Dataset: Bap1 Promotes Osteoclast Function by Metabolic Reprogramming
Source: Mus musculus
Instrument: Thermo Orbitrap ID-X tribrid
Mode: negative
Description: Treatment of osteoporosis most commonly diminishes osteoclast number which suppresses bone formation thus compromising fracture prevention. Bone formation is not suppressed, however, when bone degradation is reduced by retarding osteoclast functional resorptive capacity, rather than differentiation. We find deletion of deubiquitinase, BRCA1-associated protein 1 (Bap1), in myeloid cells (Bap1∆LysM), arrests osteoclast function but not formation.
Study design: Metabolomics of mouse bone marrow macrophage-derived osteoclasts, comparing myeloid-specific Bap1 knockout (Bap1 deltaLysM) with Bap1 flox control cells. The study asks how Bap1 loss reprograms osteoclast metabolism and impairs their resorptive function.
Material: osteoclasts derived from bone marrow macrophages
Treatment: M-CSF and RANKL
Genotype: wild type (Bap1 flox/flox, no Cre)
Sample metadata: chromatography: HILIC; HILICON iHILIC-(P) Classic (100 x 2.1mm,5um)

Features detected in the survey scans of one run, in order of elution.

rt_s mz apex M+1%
141 383.193 2.5e3 -
141 120.067 2.4e3 -
141 158.082 2.2e3 -
141 151.051 2.1e3 -
141 141.030 2.0e3 -
141 187.061 1.9e3 -
141 196.028 1.8e3 -
143 467.227 1.1e4 -
143 255.089 6.0e3 -
143 256.059 4.7e3 -
143 426.692 4.1e3 -
143 244.094 3.4e3 -
143 237.055 3.0e3 -
143 267.099 2.6e3 -
143 199.097 2.1e3 -
145 132.012 9.0e3 -
145 142.917 6.4e3 -
145 209.024 4.2e3 -
145 77.014 4.1e3 -
145 269.213 3.6e3 -
145 180.842 3.6e3 -
145 167.851 3.5e3 -
145 360.071 2.8e3 -
145 126.056 2.4e3 -
147 78.919 3.8e4 -
147 134.036 1.1e4 -
147 134.056 1.0e4 -
147 140.919 7.7e3 -
147 134.083 6.0e3 -
147 88.988 2.1e3 -
148 395.133 3.5e4 20
148 134.053 3.0e4 -
148 540.172 7.4e3 -
148 542.179 7.3e3 -
148 413.143 6.0e3 -
148 444.212 4.0e3 -
148 313.091 3.6e3 -
148 433.114 3.6e3 -
148 72.993 3.0e3 -
148 89.025 2.8e3 -
150 173.497 2.1e4 -
150 99.020 1.8e4 -
150 540.179 9.9e3 -
150 225.055 6.5e3 -
150 477.180 5.2e3 -
150 134.513 4.3e3 -
150 133.583 4.1e3 -
150 267.088 4.0e3 -
150 99.009 2.9e3 -
150 79.957 2.1e3 -
152 114.020 3.7e4 -
152 114.936 3.2e4 -
152 126.905 1.5e4 -
152 137.986 1.2e4 -
152 555.170 1.0e4 -
152 84.009 1.0e4 -
152 415.106 8.9e3 -
152 267.087 6.7e3 -
152 108.033 5.2e3 -
152 139.051 4.0e3 -
152 133.039 3.6e3 -
152 327.107 3.0e3 -
152 442.115 2.3e3 -
152 77.970 2.0e3 -
153 134.054 2.6e4 -
153 148.007 2.3e4 -
153 91.040 2.1e4 -
153 348.012 1.1e4 -
153 134.040 1.1e4 -
153 134.055 1.1e4 -
153 71.014 6.2e3 -
153 93.019 4.3e3 -
153 454.231 2.5e3 -
155 541.175 3.6e4 22
155 288.071 1.8e4 13
155 637.154 6.2e3 -
155 477.174 6.1e3 -
155 366.014 5.4e3 -
155 117.020 5.3e3 -
155 69.009 4.5e3 -
155 169.849 4.4e3 -
155 315.083 4.3e3 -
155 134.094 4.2e3 -
155 310.092 3.5e3 -
155 134.012 3.0e3 -
155 125.024 2.9e3 -
157 91.040 3.7e4 -
157 541.169 2.8e4 28
157 346.015 1.3e4 -
157 637.163 8.5e3 56
157 415.102 8.1e3 -
157 197.043 4.0e3 -
157 326.056 3.5e3 -
157 141.020 3.4e3 -
157 286.141 2.8e3 -
157 185.022 2.1e3 -
158 96.977 1.8e4 -
158 329.084 1.2e4 -
158 448.040 7.5e3 -
158 195.044 5.1e3 -
